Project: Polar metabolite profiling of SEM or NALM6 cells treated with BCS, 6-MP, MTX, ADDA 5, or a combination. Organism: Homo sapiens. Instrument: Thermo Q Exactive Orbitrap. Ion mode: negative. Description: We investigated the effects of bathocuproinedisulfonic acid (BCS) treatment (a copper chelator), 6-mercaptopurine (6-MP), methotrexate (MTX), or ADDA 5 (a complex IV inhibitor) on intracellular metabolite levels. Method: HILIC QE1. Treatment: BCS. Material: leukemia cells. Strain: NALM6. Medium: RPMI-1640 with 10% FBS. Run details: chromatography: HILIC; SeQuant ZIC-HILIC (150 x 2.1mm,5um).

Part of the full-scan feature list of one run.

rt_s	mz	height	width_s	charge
197	123.986	3.2e6	6	-
197	174.002	3.0e6	6	-
197	120.999	3.0e6	10	-
197	290.980	2.7e6	8	-
197	113.960	2.7e6	6	-
197	92.998	2.5e6	6	-
197	92.014	2.5e6	8	-
197	139.985	2.5e6	6	-
197	257.956	2.4e6	6	-
197	84.975	2.2e6	6	-
197	98.991	2.2e6	6	-
197	111.986	2.1e6	6	-
197	258.089	2.0e6	10	-
197	154.997	1.8e6	6	-
197	174.015	1.2e6	8	-
197	364.992	1.1e6	16	-
198	277.975	5.7e6	10	-
198	309.985	4.7e6	13	-
198	257.871	3.3e6	6	-
198	258.012	1.5e6	9	-
198	430.928	5.8e5	6	-
198	214.987	3.0e6	8	-
198	188.984	2.6e6	6	-
198	139.981	1.7e6	6	-
198	246.970	8.8e5	9	-
200	382.948	5.0e6	4	-
200	794.936	3.6e6	8	-
200	246.985	3.4e6	11	-
200	429.936	3.4e6	8	-
200	128.035	3.1e6	17	-
200	233.977	3.0e6	5	-
200	197.481	2.8e6	6	-
200	202.987	2.2e6	6	-
200	380.986	2.2e6	4	-
200	367.007	2.0e6	14	-
200	170.980	1.9e6	6	-
200	214.995	1.7e6	6	-
200	110.994	1.5e6	6	-
200	394.754	1.5e6	4	-
200	156.001	1.5e6	6	-
200	178.051	1.4e6	11	-
200	243.991	1.2e6	9	-
200	237.977	1.0e6	11	-
200	339.084	8.6e5	11	-
200	395.171	8.1e5	6	-
202	305.971	4.4e6	8	-
202	258.094	2.5e6	5	-
202	257.873	2.1e6	6	-
202	351.012	2.1e6	8	-
202	261.990	1.2e6	6	-
202	258.020	1.2e6	3	-
202	395.178	1.0e6	5	-
206	167.989	2.7e6	8	-
206	322.980	2.1e6	14	-
208	229.977	5.7e6	6	-
208	105.020	1.4e6	10	-
210	154.997	4.4e6	8	-
210	395.008	4.0e6	6	-
210	520.964	3.7e6	7	-
210	366.970	3.0e6	6	-
210	394.916	2.5e6	9	-
210	394.758	2.0e6	4	-
210	262.983	1.1e6	3	-
210	244.008	1.1e6	13	-
211	230.995	1.1e6	8	-
211	136.004	6.3e6	8	-
211	197.977	5.0e6	6	-
211	153.992	4.6e6	5	-
211	139.023	3.4e6	6	-
211	134.007	3.4e6	8	-
211	120.999	3.1e6	8	-
211	188.984	3.1e6	8	-
211	192.979	2.8e6	6	-
211	290.980	2.4e6	8	-
211	220.974	2.4e6	8	-
211	153.007	2.3e6	8	-
211	141.985	2.1e6	6	-
211	94.996	2.1e6	6	-
211	176.984	2.0e6	6	-
211	259.963	2.0e6	2	-
211	412.956	1.5e6	10	-
211	233.987	1.4e6	6	-
212	394.923	2.4e6	14	-
213	162.002	6.6e6	8	-
213	87.883	5.6e6	8	-
213	153.993	5.5e6	6	-
213	212.984	5.4e6	8	-
213	155.976	5.1e6	19	-
213	177.979	4.2e6	6	-
213	170.958	4.0e6	6	-
213	207.982	3.8e6	6	-
213	201.021	3.6e6	6	-
213	205.974	3.5e6	6	-
213	206.990	3.3e6	8	-
213	173.007	3.0e6	6	-
213	208.974	2.7e6	8	-
213	202.987	2.7e6	6	-
213	123.986	2.4e6	6	-
213	200.013	2.2e6	6	-
213	168.046	2.1e6	6	-
213	221.982	1.9e6	5	-
213	111.986	1.8e6	6	-
213	259.965	1.1e6	8	-
213	380.987	6.0e5	10	-
214	234.970	4.4e6	10	-
214	261.668	2.3e6	14	-
214	243.991	1.1e6	10	-
214	175.010	5.3e6	6	-
214	170.010	4.7e6	17	-
214	335.017	4.4e6	3	-
214	214.987	4.3e6	11	-
214	167.005	3.4e6	6	-
214	174.002	2.9e6	6	-
214	257.874	2.8e6	6	-
214	108.975	2.5e6	6	-
214	261.990	2.1e6	10	-
214	230.004	1.6e6	4	-
214	310.977	1.6e6	10	-
214	367.007	1.6e6	6	-
214	258.022	1.5e6	6	-
214	286.972	1.4e6	17	-
215	278.999	1.3e6	10	-
215	492.933	1.1e6	8	-
215	275.014	9.7e5	11	-
216	321.985	5.6e6	4	-
216	641.945	4.8e6	7	1
216	277.944	3.5e6	5	-
216	411.963	2.0e6	5	-
216	242.005	1.6e6	6	-
217	115.004	3.6e6	5	-
217	174.015	1.4e6	11	-
220	258.016	1.6e6	5	-
221	257.956	3.8e6	8	-
221	120.999	3.4e6	8	-
221	184.023	2.6e6	8	-
221	91.727	2.2e6	19	-
221	353.975	2.1e6	6	-
221	277.990	1.8e6	14	-
221	230.995	1.6e6	6	-
221	274.001	1.6e6	5	-
221	305.980	1.5e6	5	-
221	258.028	1.5e6	4	-
222	151.981	6.7e6	8	-
222	154.985	6.4e6	17	-
222	185.969	5.5e6	8	-
222	234.985	4.9e6	25	-
222	177.979	3.9e6	8	-
222	258.095	3.7e6	4	-
222	208.974	3.4e6	17	-
222	128.035	3.3e6	16	-
222	126.986	2.8e6	8	-
222	257.874	2.5e6	7	-
222	129.031	1.8e6	10	-
222	395.175	1.6e6	19	-
222	241.974	1.5e6	10	-
224	78.906	4.4e6	8	-
224	154.996	2.4e6	8	-
224	111.986	2.0e6	8	-
224	395.995	1.8e6	11	-
224	261.949	6.7e5	5	-
224	303.007	4.0e5	5	-
225	322.981	4.2e6	6	-
225	154.981	1.6e6	8	-
227	255.671	4.8e5	10	-
227	398.968	5.5e6	6	-
227	236.969	3.8e6	37	-
227	261.991	2.4e6	5	-
227	395.170	1.7e6	6	-
230	261.660	1.6e6	10	-
230	234.970	5.6e6	10	-
230	262.989	4.5e6	16	-
230	398.956	4.0e6	10	-
230	235.978	3.4e6	18	-
230	243.991	2.2e6	13	-
230	91.727	2.1e6	11	-
230	275.014	1.7e6	5	-
231	261.668	2.5e6	10	-
232	261.974	6.6e6	30	1
232	153.992	5.5e6	10	-
232	258.091	4.7e6	8	-
232	335.017	4.5e6	4	-
232	164.989	4.3e6	8	-
232	228.951	3.9e6	6	-
232	167.005	3.9e6	6	-
232	259.970	3.7e6	8	-
232	120.999	3.3e6	6	-
232	212.018	2.6e6	6	-
232	214.995	2.3e6	6	-
232	205.982	2.0e6	6	-
232	380.987	1.8e6	6	-
232	262.983	1.7e6	15	-
232	351.011	1.5e6	8	-
233	228.997	6.3e6	12	-
233	206.990	5.1e6	38	-
233	229.959	4.5e6	8	-
233	256.975	4.1e6	14	-
233	307.000	2.7e6	14	-
233	259.963	2.6e6	6	-
233	241.975	2.6e6	6	-
233	176.984	2.5e6	6	-
233	124.987	2.4e6	6	-
233	140.990	2.0e6	6	-
233	394.908	1.4e6	13	-
234	277.996	4.7e6	10	-
234	410.961	3.5e6	5	-
235	214.987	5.4e6	13	-
235	123.994	3.3e6	6	-
235	123.986	2.0e6	6	-
236	641.945	5.3e6	3	-
237	258.004	6.8e6	5	-
237	261.996	4.9e6	21	-
237	395.007	3.7e6	8	-
237	138.991	3.2e6	6	-
237	275.014	1.1e6	5	-
239	230.995	5.7e5	6	-
240	305.971	6.6e6	4	-
240	258.093	4.8e6	3	-
240	306.967	4.7e6	5	-
240	234.970	4.6e6	4	-
240	246.985	4.4e6	17	-
240	226.010	3.7e6	10	-
240	128.035	3.3e6	21	-
240	286.972	1.0e6	5	-
241	257.956	3.8e6	11	-
241	353.975	3.1e6	7	-
241	394.916	2.1e6	10	-
241	258.025	1.9e6	8	-
241	108.975	1.6e6	8	-
242	366.971	1.1e6	9	-
243	245.972	2.4e6	6	-
244	228.979	6.8e6	11	-
244	259.971	4.6e6	8	-
244	395.008	3.7e6	8	-
244	197.977	3.5e6	10	-
244	335.017	2.4e6	11	-
244	394.908	2.3e6	9	-
244	237.977	2.0e6	19	-
244	428.933	1.9e6	5	-
244	364.992	1.7e6	11	-
246	155.976	5.2e6	38	-
246	208.974	4.8e6	37	-
246	167.005	3.5e6	5	-
246	200.013	3.4e6	22	-
246	84.975	2.5e6	14	-
246	174.015	2.3e6	6	-
246	91.727	2.3e6	13	-
246	258.097	2.2e6	6	-
246	395.172	2.0e6	9	-
246	217.982	2.0e6	8	-
246	230.995	1.9e6	5	-
246	218.975	1.9e6	13	-
246	147.015	1.6e6	6	-
248	134.007	5.3e6	38	-
248	78.906	5.1e6	13	-
248	202.987	4.4e6	25	-
248	197.481	4.1e6	11	-
248	120.999	3.8e6	22	-
248	176.984	2.5e6	8	-
248	94.996	2.4e6	11	-
248	241.974	2.4e6	11	-
248	129.019	1.8e6	10	-
248	173.026	1.5e6	8	-
248	161.007	1.4e6	6	-
249	261.974	6.6e6	11	-
249	258.008	4.7e6	8	-
249	139.985	4.7e6	37	-
249	164.018	4.0e6	14	-
249	258.095	3.8e6	6	-
249	395.015	2.8e6	12	-
249	395.179	2.6e6	6	-
249	156.001	2.1e6	8	-
249	395.030	1.6e6	6	-
251	305.971	6.6e6	11	-
251	228.997	6.3e6	22	-
251	153.992	5.7e6	22	-
251	246.985	4.3e6	28	-
251	262.983	3.7e6	4	-
251	173.007	3.7e6	25	-
251	228.008	3.0e6	8	-
251	259.963	2.9e6	10	-
251	232.986	2.6e6	4	-
252	234.985	4.8e6	11	-
252	258.016	2.5e6	12	-
252	140.990	2.4e6	21	-
252	305.979	2.0e6	13	-
254	277.990	5.5e6	10	-
254	262.989	4.2e6	5	-
254	306.971	4.1e6	12	-
254	213.982	3.8e6	16	-
254	394.757	2.5e6	16	-
254	302.015	1.8e6	14	-
254	274.001	1.2e6	8	-
256	398.968	4.9e6	13	-
256	87.995	4.8e6	17	-
256	307.000	4.8e6	17	-
256	394.923	3.6e6	15	-
256	88.106	3.1e6	14	-
256	243.990	2.2e6	13	-
257	257.956	5.6e6	6	-
257	197.481	4.6e6	22	-
257	394.916	4.2e6	11	-
257	258.012	4.0e6	4	-
257	126.986	3.9e6	29	-
257	226.009	3.7e6	6	-
257	812.921	3.6e6	6	-
257	229.993	2.4e6	4	-
257	230.995	1.9e6	10	-
257	263.972	1.6e6	19	-
259	153.993	6.2e6	11	-
259	225.997	5.2e6	16	-
259	188.984	5.1e6	11	-
259	257.873	4.6e6	5	-
259	256.974	4.4e6	23	-
259	174.002	4.1e6	22	-
259	184.023	4.1e6	25	-
259	233.977	3.9e6	16	-
259	123.994	3.7e6	29	-
259	258.008	3.6e6	4	-
259	129.019	3.2e6	19	-
259	247.978	2.9e6	8	-
259	219.982	2.5e6	6	-
259	139.981	1.8e6	6	-
259	233.987	1.7e6	11	-
260	261.668	2.3e6	21	-
260	382.965	3.6e6	13	-
260	189.979	2.4e6	8	-
262	278.984	4.9e6	9	-
262	154.996	5.1e6	13	-
264	260.970	6.3e6	3	-
264	229.959	6.0e6	5	-
264	198.002	4.1e6	16	-
264	197.977	3.9e6	14	-
264	218.990	3.2e6	29	-
264	395.174	2.5e6	11	-
264	91.727	2.0e6	17	-
264	198.986	2.0e6	13	-
264	214.995	1.9e6	11	-
264	259.959	1.3e6	3	-
265	398.957	5.4e6	24	-
265	258.998	1.1e6	8	-
265	257.870	4.9e6	4	-
265	139.023	2.6e6	16	-
265	258.012	2.4e6	10	-
265	394.752	2.2e6	13	-
265	261.990	1.8e6	6	-
265	395.023	1.6e6	17	-
265	309.993	1.5e6	11	-
268	228.979	6.8e6	3	-
268	234.970	6.4e6	3	-
268	234.985	4.4e6	11	-
268	226.009	3.4e6	13	-
268	258.020	1.3e6	3	-
271	228.979	6.4e6	10	-
271	228.997	5.3e6	7	-
271	234.970	4.6e6	7	-
271	257.870	3.3e6	5	-
271	310.978	2.9e6	8	-
271	258.089	2.9e6	7	-
271	229.016	2.8e6	11	-
271	220.974	2.6e6	9	-
271	263.972	2.1e6	6	-
271	98.991	1.6e6	10	-
271	278.999	1.3e6	11	-
271	275.014	7.4e5	6	-
273	207.983	6.3e6	8	-
273	258.008	4.7e6	5	-
273	235.978	4.2e6	7	-
273	154.963	4.0e6	6	-
273	201.021	3.8e6	6	-
273	177.979	3.6e6	10	-
273	205.974	3.4e6	6	-
273	394.924	2.9e6	19	-
273	257.952	2.9e6	4	-
273	257.872	2.7e6	14	-
273	91.727	2.4e6	19	-
273	120.999	2.4e6	10	-
273	88.105	2.2e6	8	-
273	214.995	2.1e6	6	-
273	230.995	2.0e6	6	-
273	192.979	2.0e6	6	-
273	92.998	1.9e6	8	-
273	88.107	1.7e6	6	-
274	261.974	5.7e6	8	-
274	261.661	1.7e6	35	-
275	258.004	6.3e6	6	-
275	232.986	3.4e6	16	-
275	306.971	3.0e6	8	-
275	258.094	2.6e6	7	-
275	230.004	1.5e6	8	-
276	243.991	1.9e6	10	-
276	302.015	1.2e6	16	-
276	303.007	5.4e5	11	-
277	245.972	3.9e6	5	-
278	345.002	1.7e6	10	-
278	322.980	1.6e6	8	-
281	305.971	5.3e6	8	-
281	258.008	4.4e6	5	-
281	436.046	3.9e6	10	-
281	395.015	3.5e6	5	-
281	243.991	2.8e6	3	-
